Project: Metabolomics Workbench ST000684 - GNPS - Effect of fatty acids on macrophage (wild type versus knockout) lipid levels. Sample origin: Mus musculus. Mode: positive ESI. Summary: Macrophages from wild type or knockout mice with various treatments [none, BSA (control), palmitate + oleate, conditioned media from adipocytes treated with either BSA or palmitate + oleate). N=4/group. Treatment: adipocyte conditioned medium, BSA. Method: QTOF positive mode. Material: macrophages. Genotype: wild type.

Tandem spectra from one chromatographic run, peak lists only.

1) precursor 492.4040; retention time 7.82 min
<mz>101.1069 101.1192 102.1268 149.0271 251.0441 307.1037 307.1215 363.1684 363.1986 369.0097 383.0335 383.0556 391.2969 397.0879 410.4451 419.2324 419.2548 475.2965</mz>
<ab>4 3 100 9 32 11 5 28 5 7 5 5 3 9 20 8 13 84</ab>

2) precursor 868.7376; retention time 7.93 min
<mz>59.0627 184.0728 612.6026 630.6182 648.6445 683.5961 792.6739 808.5607 808.6774 810.5854 810.6118 810.6712 835.5535 865.9766</mz>
<ab>6 31 4 11 3 100 33 3 7 4 3 11 3 3</ab>

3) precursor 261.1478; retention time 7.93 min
<mz>98.9758 99.9848 119.0224 140.0008 141.0062 158.9952 159.0295 160.0041 160.0416 177.0704 201.0641 219.1191 226.1486</mz>
<ab>100 28 4 51 8 35 35 18 27 9 5 21 21</ab>

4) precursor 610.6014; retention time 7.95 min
<mz>59.0636 88.1089 277.2320 311.2540 311.2814 337.2704 339.2914 355.0670 543.5222 552.5802 561.5382 575.5105 575.5726 575.5961 592.5128 593.5224 593.5618 608.6831</mz>
<ab>70 7 9 27 11 6 48 6 15 12 20 100 19 10 8 22 19 8</ab>

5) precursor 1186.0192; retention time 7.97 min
<mz>591.4979 616.5590 617.5099 617.5873 618.5024 633.5057 1186.0159</mz>
<ab>34 4 100 1 2 3 41</ab>

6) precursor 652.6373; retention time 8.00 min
<mz>59.0635 250.2544 264.2669 268.2629 286.2745 304.2863 381.3001 537.4932 537.5239 547.4703 616.5928 617.5417 634.5515 634.6129 635.5047 635.6129 642.5805 650.4686</mz>
<ab>24 9 8 29 35 13 16 29 25 8 15 10 6 100 8 17 8 8</ab>

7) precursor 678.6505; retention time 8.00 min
<mz>59.0624 264.2650 563.5058 563.5452 580.5411 584.5895 602.5811 602.6045 620.5785 633.6345 661.4382 661.4732 661.5494 676.4788 678.6541</mz>
<ab>10 1 1 1 2 1 2 1 1 1 1 1 1 1 100</ab>

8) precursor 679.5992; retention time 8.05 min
<mz>59.0627 495.2650 551.3362 564.5255 567.3251 581.5355 584.5649 602.6102 603.5947 607.3879 620.6031 634.6066 661.6080 662.4463 662.5477 662.6101 663.4598 679.5949</mz>
<ab>38 3 6 2 2 3 2 2 4 7 2 2 2 2 3 8 19 100</ab>

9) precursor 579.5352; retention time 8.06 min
<mz>267.2818 301.1413 302.1424 311.2572 313.2753 337.2738 339.2945 561.5248 561.5811 579.5284</mz>
<ab>1 100 2 6 2 6 1 21 2 44</ab>

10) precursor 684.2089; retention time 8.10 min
<mz>73.0479 147.0663 207.0329 221.0822 223.0592 266.9977 281.0538 295.1031 341.0158 355.0704 400.9846 429.0901 430.0948 445.1257 475.0079 649.6053 667.1707 684.2012</mz>
<ab>1 1 2 5 1 2 4 1 11 7 1 23 1 1 1 1 1 100</ab>

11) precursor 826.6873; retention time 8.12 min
<mz>184.0726 614.6260 632.6324 641.5889 645.6364 646.6439 654.6135 655.6150 685.6096 778.6082 779.6116 808.6895 815.7000 816.7014</mz>
<ab>25 1 1 1 2 2 14 4 7 26 8 4 100 38</ab>

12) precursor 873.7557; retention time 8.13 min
<mz>184.0725 797.6914 815.7006 816.7119 873.7539</mz>
<ab>15 1 100 1 13</ab>

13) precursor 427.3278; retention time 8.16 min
<mz>86.0973 105.0291 118.9210 139.1143 162.9459 184.0732 185.1181 222.0182 264.2702 265.2747 295.2052 308.2120 344.9875 383.1821 412.8215 418.3219 418.8252 427.3283</mz>
<ab>1 2 1 1 15 2 4 6 11 1 2 1 1 2 1 20 9 100</ab>

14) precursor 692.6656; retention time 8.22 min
<mz>59.0630 264.2719 301.1414 302.1458 413.2660 414.2687 551.5029 577.5155 616.6024 634.6119 675.4929 692.6665</mz>
<ab>11 1 4 2 7 12 1 20 4 1 1 100</ab>

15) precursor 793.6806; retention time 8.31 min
<mz>59.0622 184.0716 197.0799 264.2672 282.2798 493.3847 494.3929 607.5455 608.5657 614.6193 616.6365 632.6328 652.5374 733.6214 735.5726 775.6169 776.6703 792.1415</mz>
<ab>6 5 11 100 8 12 13 10 30 60 21 23 35 5 14 5 5 7</ab>

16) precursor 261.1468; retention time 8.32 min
<mz>98.9763 99.9795 140.0000 141.0038 158.9930 159.9997 160.0331 160.0444 178.0914 200.0204 200.9937 201.0217 201.0607 219.1217 220.0608 244.1080 261.1448</mz>
<ab>100 18 50 24 17 22 15 7 4 15 8 34 4 16 16 13 24</ab>

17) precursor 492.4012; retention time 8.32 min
<mz>60.0813 102.1279 251.0477 307.1095 363.1667 363.1966 369.0107 383.0201 391.2843 397.0825 411.0831 419.2417 419.2595 457.1985 457.2861 475.1791 475.2976 492.4080</mz>
<ab>4 100 5 4 13 4 3 2 3 2 3 9 2 2 3 2 23 74</ab>

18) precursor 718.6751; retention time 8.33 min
<mz>59.0633 184.0726 339.2961 340.2935 417.3277 418.3327 419.3511 577.5177 603.5328 620.5552 654.6121 658.4835 683.5834 683.6221 701.5028 701.5312 701.6023 718.6735</mz>
<ab>6 20 4 7 6 8 7 78 87 4 7 5 17 4 6 4 33 100</ab>

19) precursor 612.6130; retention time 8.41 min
<mz>247.2498 264.2674 266.2826 281.2469 313.2714 335.1349 339.2896 366.3653 545.5309 577.5196 594.5643 595.4697 595.5308 595.5679</mz>
<ab>2 100 2 1 14 3 7 1 2 24 2 3 3 4</ab>

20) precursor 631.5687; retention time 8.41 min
<mz>252.2672 253.2720 264.2685 265.2715 282.2784 283.2815 601.6128 613.6116 629.6046</mz>
<ab>11 8 100 80 16 14 10 50 4</ab>

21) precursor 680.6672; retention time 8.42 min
<mz>59.0629 264.2680 381.3014 409.3340 439.1975 495.2656 551.3264 565.5160 586.5959 604.5981 607.3900 622.6096 663.4523 664.4587 678.4978 680.6648</mz>
<ab>20 2 1 1 1 4 4 1 1 7 5 2 20 1 1 100</ab>

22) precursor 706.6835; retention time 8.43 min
<mz>59.0630 184.0725 264.2683 605.6097 612.6053 630.6176 648.6270 704.4314 706.6804</mz>
<ab>24 1 2 1 1 11 3 2 100</ab>

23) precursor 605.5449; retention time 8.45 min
<mz>252.2674 253.2700 264.2681 265.2716 282.2789 283.2822 340.3553 341.3571 575.5942 587.5974 603.6844</mz>
<ab>9 8 100 83 14 11 2 3 9 35 2</ab>

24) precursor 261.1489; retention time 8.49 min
<mz>54.9875 98.9751 99.9809 101.0094 102.0939 140.0004 140.9834 141.0047 141.0420 142.0319 156.9766 158.9958 159.0340 159.9696 160.0022 160.0329 200.9903 201.0603</mz>
<ab>6 100 45 3 6 21 14 31 7 3 15 40 16 11 7 29 12 25</ab>

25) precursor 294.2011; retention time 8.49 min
<mz>121.0678 151.0461 157.0465 161.0956 193.1004 203.1078 208.1188 210.1190 221.1174 235.1825 238.1464 241.0082 252.1736 276.1691 277.1761 277.2314 277.2486 294.2038</mz>
<ab>5 13 13 100 16 40 7 13 75 11 9 5 9 6 69 21 8 90</ab>

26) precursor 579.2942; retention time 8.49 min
<mz>301.1420 579.2944</mz>
<ab>100 16</ab>

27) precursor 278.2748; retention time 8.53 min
<mz>98.9753 121.0284 149.0229 158.0118 205.0857 218.0703</mz>
<ab>4 4 100 10 17 2</ab>

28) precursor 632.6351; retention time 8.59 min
<mz>266.2819 268.2969 284.2942 286.3083 347.3247 366.3712 614.6224 630.6119 632.6319</mz>
<ab>7 15 1 2 1 1 27 1 100</ab>

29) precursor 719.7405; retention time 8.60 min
<mz>88.1130 184.0753 463.2185 511.9031 578.5200 600.5883 604.5350 605.5349 614.6215 618.6210 621.5089 632.6278 632.6504 651.6464 659.3765 659.6190 702.4928 719.7372</mz>
<ab>27 2 1 1 17 1 20 2 3 3 2 11 5 1 1 3 3 100</ab>

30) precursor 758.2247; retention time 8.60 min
<mz>147.0640 184.0726 207.0312 221.0842 281.0513 295.1058 326.9672 341.0191 355.0703 369.1307 415.0363 429.0883 503.1087 643.5733 758.2234</mz>
<ab>2 4 1 3 14 1 1 7 5 1 4 8 11 1 100</ab>

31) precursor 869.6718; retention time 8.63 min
<mz>59.0629 184.0731 301.1383 575.5062 591.5221 591.5590 683.5986 684.5998 793.5947 793.6221 807.5499 809.5133 810.5815 810.6136 811.6450 852.5318 866.8109 869.6767</mz>
<ab>2 1 2 1 2 1 4 37 1 1 1 1 1 2 1 1 1 100</ab>

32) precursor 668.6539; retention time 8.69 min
<mz>264.2694 282.2772 297.2780 300.2912 318.2990 368.3860 412.3765 551.4967 552.5080 553.5096 619.5769 632.6344 633.5635 633.6230 650.6434 651.6196 668.6491</mz>
<ab>2 2 1 1 1 1 1 2 1 20 1 2 1 2 21 1 100</ab>

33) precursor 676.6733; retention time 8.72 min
<mz>325.2892 343.2995 345.3194 361.3029 391.3229 393.3329 399.3264 417.3324 419.3495 578.5057 641.5845 658.6385 658.6612 659.5978 660.5969</mz>
<ab>2 13 1 1 2 2 2 44 9 1 33 2 1 100 2</ab>

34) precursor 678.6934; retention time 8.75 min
<mz>59.0623 264.2671 292.2980 344.3003 345.3095 417.3355 418.3352 419.3399 420.3500 421.3640 539.4962 563.5204 580.5367 642.6465 643.5933 660.6611 661.4543 661.6063</mz>
<ab>13 4 8 5 4 6 15 16 5 4 3 44 30 3 39 42 20 100</ab>

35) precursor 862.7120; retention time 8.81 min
<mz>207.9966 237.0796 545.4594 547.4738 573.4860 575.5063 655.5668 677.5692 775.5181 802.4634 802.5177 809.6917 809.7225 827.7161 845.7347 862.7164</mz>
<ab>1 1 2 1 5 2 1 1 1 1 1 1 1 11 1 100</ab>

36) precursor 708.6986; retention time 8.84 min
<mz>59.0628 264.2661 614.6168 632.6324 650.6437 706.4343 708.6961</mz>
<ab>25 2 1 11 2 2 100</ab>

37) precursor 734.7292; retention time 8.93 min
<mz>59.0641 184.0729 185.0741 519.4548 549.4836 609.2750 619.5643 633.6260 633.6625 635.6345 674.6086 699.6783 716.6993 717.6179 717.6708 717.7117</mz>
<ab>10 100 6 7 63 9 7 27 4 7 4 8 6 4 6 11</ab>

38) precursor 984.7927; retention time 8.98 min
<mz>282.2794 310.3112 380.2558 408.2870 577.5197 579.5352 605.5483 984.7991</mz>
<ab>1 1 1 1 16 1 27 100</ab>

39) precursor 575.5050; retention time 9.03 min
<mz>135.1157 149.0226 150.0250 205.0868 206.0882 237.2174 265.2512 279.1588 280.1621 296.1835 297.1870 297.2432 502.4579 515.4622 533.5135 575.5013</mz>
<ab>1 16 5 10 7 1 1 22 25 1 1 1 1 1 1 100</ab>

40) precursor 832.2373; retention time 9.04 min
<mz>147.0649 184.0731 207.0340 221.0833 266.9976 281.0517 295.1032 341.0180 355.0688 400.9848 415.0406 429.0889 503.1086 577.1282 691.6626 745.4883 815.2164 832.2415</mz>
<ab>1 1 1 3 1 6 1 2 21 1 2 4 4 1 3 1 1 100</ab>

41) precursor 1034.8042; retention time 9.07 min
<mz>341.3050 413.2701 627.5349 644.6340 985.7734 1017.8911 1017.9437 1031.6132 1034.8107</mz>
<ab>2 5 32 15 2 2 2 2 100</ab>

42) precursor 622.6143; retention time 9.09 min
<mz>254.2838 268.2991 282.3148 286.3102 311.2932 338.3435 354.3739 604.6359 605.6176</mz>
<ab>2 64 3 11 4 5 23 100 6</ab>

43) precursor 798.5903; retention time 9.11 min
<mz>113.1316 149.0226 167.0335 184.0718 261.1508 279.1566 391.2850 408.3176 520.5009 613.5387 613.5588 621.5785 657.5144 657.5718 747.5067 749.4947 765.5253 781.6038</mz>
<ab>3 19 5 4 3 8 100 3 2 9 4 3 3 7 3 3 3 3</ab>

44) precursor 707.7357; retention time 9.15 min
<mz>59.0620 88.1126 184.0730 185.0762 317.1208 407.3586 413.2608 425.3860 429.2260 429.2472 592.5447 630.5503 689.6177 689.6794 690.6728 690.7050 705.2896 707.7270</mz>
<ab>9 12 25 7 4 5 4 6 5 11 11 12 5 5 10 10 4 100</ab>

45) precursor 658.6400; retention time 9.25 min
<mz>360.3517 640.6275 658.6466</mz>
<ab>15 100 47</ab>

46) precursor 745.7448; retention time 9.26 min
<mz>87.0558 88.0757 88.1130 89.0731 184.0706 604.5381 605.5504 625.5273 630.5522 641.6337 647.5119 679.5976 680.6091 680.6378 685.4357 685.6307 727.7032 727.7462</mz>
<ab>2 7 100 2 6 37 7 2 8 12 3 3 6 5 5 8 4 2</ab>

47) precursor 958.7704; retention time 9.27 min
<mz>301.1405 663.4500 680.6198 958.7789</mz>
<ab>26 2 100 57</ab>

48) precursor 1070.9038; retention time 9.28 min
<mz>184.0738 413.2643 414.2675 663.4499 663.5684 664.4548 665.5613 665.6158 679.6263 680.6176 969.8110 1012.7603 1012.8304 1034.9427 1053.8446 1070.8903</mz>
<ab>1 47 1 4 1 1 1 1 1 56 1 1 2 7 1 100</ab>

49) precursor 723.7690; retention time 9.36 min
<mz>88.1124 426.4010 495.2773 551.3359 603.5350 607.3934 608.5690 625.5102 636.6678 663.4563 674.6641 687.6900 688.6276 688.6677 705.6920 706.5038 706.7045 723.7690</mz>
<ab>25 6 6 9 8 18 20 16 10 67 6 8 15 11 42 13 10 100</ab>

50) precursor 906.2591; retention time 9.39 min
<mz>207.0291 221.0845 266.9989 281.0515 295.1034 341.0183 355.0692 369.1205 415.0383 429.0877 503.1073 651.1450 846.4337 871.7559 889.2332 906.2610</mz>
<ab>1 3 1 4 1 4 11 1 1 17 2 1 1 1 1 100</ab>

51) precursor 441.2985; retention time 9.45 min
<mz>88.1120 123.1195 135.1178 169.0862 191.1852 195.0981 197.0799 198.9890 231.0989 231.2113 235.0973 237.1088 245.2292 380.9571 395.3032 409.2698 423.2973 441.3023</mz>
<ab>2 3 2 3 3 3 48 2 4 4 3 3 2 3 8 5 16 100</ab>

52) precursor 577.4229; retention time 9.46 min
<mz>109.1046 149.1317 163.1479 175.1470 197.0799 231.1070 237.1150 281.1662 305.1791 325.2863 413.2783 495.3439 497.3727 545.3947 559.4231 559.5470 559.5956 577.4274</mz>
<ab>2 1 2 1 28 2 2 2 2 1 2 1 1 3 4 2 1 100</ab>

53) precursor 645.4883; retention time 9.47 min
<mz>135.1213 149.1297 173.1328 177.1617 189.1644 197.0815 217.1944 237.1141 379.3278 387.2396 449.4054 495.3391 613.4479 613.4694 627.4752 627.5795 628.5876 645.4866</mz>
<ab>1 1 1 1 1 17 1 2 1 1 1 1 1 1 3 1 1 100</ab>

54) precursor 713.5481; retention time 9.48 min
<mz>197.0804 367.3493 439.3811 440.3786 440.3975 461.4172 467.4177 468.4035 468.4257 495.4414 496.4441 503.4641 509.3692 552.4963 631.4836 695.5436 695.5692 713.5502</mz>
<ab>16 1 4 5 1 1 3 4 2 3 6 1 1 3 1 1 1 100</ab>

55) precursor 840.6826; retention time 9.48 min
<mz>450.3685 526.3120 549.4872 551.5042 567.4797 653.5529 654.5576 655.5652 763.5102 775.5508 782.5640 793.5598 795.6505 823.7225 823.7623 825.5773 837.9868 840.6897</mz>
<ab>1 1 2 5 1 1 1 52 4 4 1 2 1 2 1 1 1 100</ab>

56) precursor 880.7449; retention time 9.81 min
<mz>311.2604 521.4597 535.4859 547.4714 561.4876 595.4759 607.5406 609.4969 609.5435 621.5085 635.5572 793.4738 797.6696 798.6666 845.7588 863.7155 863.7623 880.7459</mz>
<ab>2 2 8 5 8 3 1 5 7 4 1 1 1 38 8 3 3 100</ab>

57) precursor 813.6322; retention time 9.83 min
<mz>184.0728 197.0840 207.9953 627.5224 628.5386 711.3779 795.6989</mz>
<ab>94 14 13 10 100 18 34</ab>

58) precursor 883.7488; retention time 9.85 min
<mz>59.0623 536.4687 537.4745 538.4810 547.4681 624.4789 629.5252 798.6461 798.6730 823.5281 823.6041 823.6761 824.6704 824.7150 825.6857 866.6950 866.7266 883.7425</mz>
<ab>3 1 1 1 4 1 2 3 7 1 1 20 1 1 11 1 1 100</ab>

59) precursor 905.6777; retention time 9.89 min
<mz>429.0854 561.4966 569.4615 578.5140 628.5703 823.6789 824.6877 845.4436 905.6753</mz>
<ab>1 1 1 1 1 100 1 1 32</ab>

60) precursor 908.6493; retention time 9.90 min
<mz>299.1988 561.4888 562.4940 562.5251 563.4949 621.4905 622.4952 623.4969 636.5112 637.5098 823.6800 826.6840 850.6968 864.6724 891.7120 891.7504 891.7850 908.6520</mz>
<ab>2 9 25 2 24 2 7 7 7 8 100 4 17 6 5 3 2 67</ab>

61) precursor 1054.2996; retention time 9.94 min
<mz>184.0719 207.0303 221.0837 266.9973 281.0515 295.1026 341.0193 355.0692 369.1208 415.0372 429.0860 503.1052 577.1243 849.7113 1037.2513 1037.2915 1054.2988</mz>
<ab>1 1 3 1 5 1 2 11 1 2 6 5 2 1 1 2 100</ab>

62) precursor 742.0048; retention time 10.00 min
<mz>341.3055 496.4230 546.4845 576.8457 577.8543 601.5073 601.5262 627.5344 659.9019 659.9290 668.6346 668.6642 706.6558 725.5107 742.0087</mz>
<ab>1 1 1 1 22 1 1 6 2 7 1 1 1 1 100</ab>

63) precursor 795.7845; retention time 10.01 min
<mz>211.2057 237.2205 239.2360 495.4402 496.4453 521.4574 522.4604 523.4724 524.4752 535.4747 536.4738 549.4884 550.4913 551.4995 552.5045 578.5228 778.7003 793.1824</mz>
<ab>2 2 2 8 13 54 88 62 97 1 3 57 100 2 3 2 6 2</ab>

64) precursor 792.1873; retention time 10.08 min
<mz>184.0742 339.2888 519.4381 521.4607 547.4765 549.4689 575.5118 605.5463 606.5904 607.5406 607.5682 651.5336 725.7520 734.5651 743.7051 756.7610 757.7440 762.5027</mz>
<ab>14 10 29 88 27 20 13 17 10 43 100 90 9 16 12 9 17 9</ab>

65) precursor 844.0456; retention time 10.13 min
<mz>203.1792 269.2255 285.2399 287.2382 313.2760 523.4720 547.4735 571.4706 573.4934 575.5058 577.5202 579.5249 599.5068 659.6019 809.7169 825.8051 827.7131 841.1133</mz>
<ab>5 9 6 11 7 100 7 39 16 7 17 3 31 10 3 3 24 3</ab>

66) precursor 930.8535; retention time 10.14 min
<mz>101.1082 102.1277 575.5037 647.4807 912.8796 927.7529 930.8461</mz>
<ab>1 32 2 1 2 1 100</ab>

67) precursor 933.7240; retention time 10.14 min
<mz>851.7085 875.7115 933.7109</mz>
<ab>100 4 55</ab>

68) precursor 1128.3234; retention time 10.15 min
<mz>207.0315 221.0841 266.9994 281.0506 295.1021 341.0172 355.0687 369.1237 415.0366 429.0862 503.1071 577.1285 651.1561 1111.2905 1128.3196</mz>
<ab>1 2 1 3 1 2 11 1 1 11 3 1 1 2 100</ab>

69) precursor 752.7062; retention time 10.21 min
<mz>88.1148 361.2722 389.3003 392.2923 479.4454 481.4651 493.4248 493.4485 507.4767 509.4933 521.4517 521.4974 535.5238 549.4836 611.5355 711.3719 735.6861 752.7029</mz>
<ab>6 17 9 12 77 83 12 6 100 32 9 6 7 13 8 5 30 48</ab>

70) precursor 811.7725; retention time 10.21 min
<mz>524.4745 525.4787 535.4661 536.4757 537.4768 538.4836 539.4926 540.4995 549.4875 550.4904 551.4935 552.4981 553.5090 554.5133 565.5109 566.5112 738.7078 811.7767</mz>
<ab>1 1 1 5 11 13 10 7 1 4 8 7 1 1 1 2 2 100</ab>

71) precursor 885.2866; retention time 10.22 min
<mz>269.2260 287.2379 313.2668 537.4861 538.4892 563.5038 564.5067 598.4946 599.5059 600.5036 611.5034 612.5046 614.5220 625.5226 626.5223 850.7828 868.7482 885.2917</mz>
<ab>8 15 10 20 29 72 100 12 9 17 22 45 9 19 38 10 55 28</ab>

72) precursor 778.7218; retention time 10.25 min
<mz>221.0464 473.3270 479.4494 481.4648 505.4620 507.4736 519.4409 521.4561 533.4951 535.5098 547.4686 563.5452 725.6026 743.6196 743.6466 761.6312 761.7031 778.7227</mz>
<ab>5 10 4 2 12 100 6 9 36 49 2 2 3 16 7 3 19 87</ab>

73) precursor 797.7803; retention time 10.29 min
<mz>123.1162 211.2043 239.2360 240.2399 496.4452 523.4709 524.4744 537.4865 538.4887 551.5027 552.5062 658.6481 724.6948 795.1973</mz>
<ab>1 1 2 1 2 69 100 1 3 38 76 2 7 2</ab>

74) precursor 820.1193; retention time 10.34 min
<mz>239.2427 519.4553 521.4481 521.4643 523.4808 534.4987 547.4355 547.4719 547.7559 548.5074 549.4876 562.5334 575.5114 576.5122 733.5609 802.8496 803.7302 803.7550</mz>
<ab>2 2 2 8 6 4 4 54 5 24 100 3 7 2 4 5 3 3</ab>
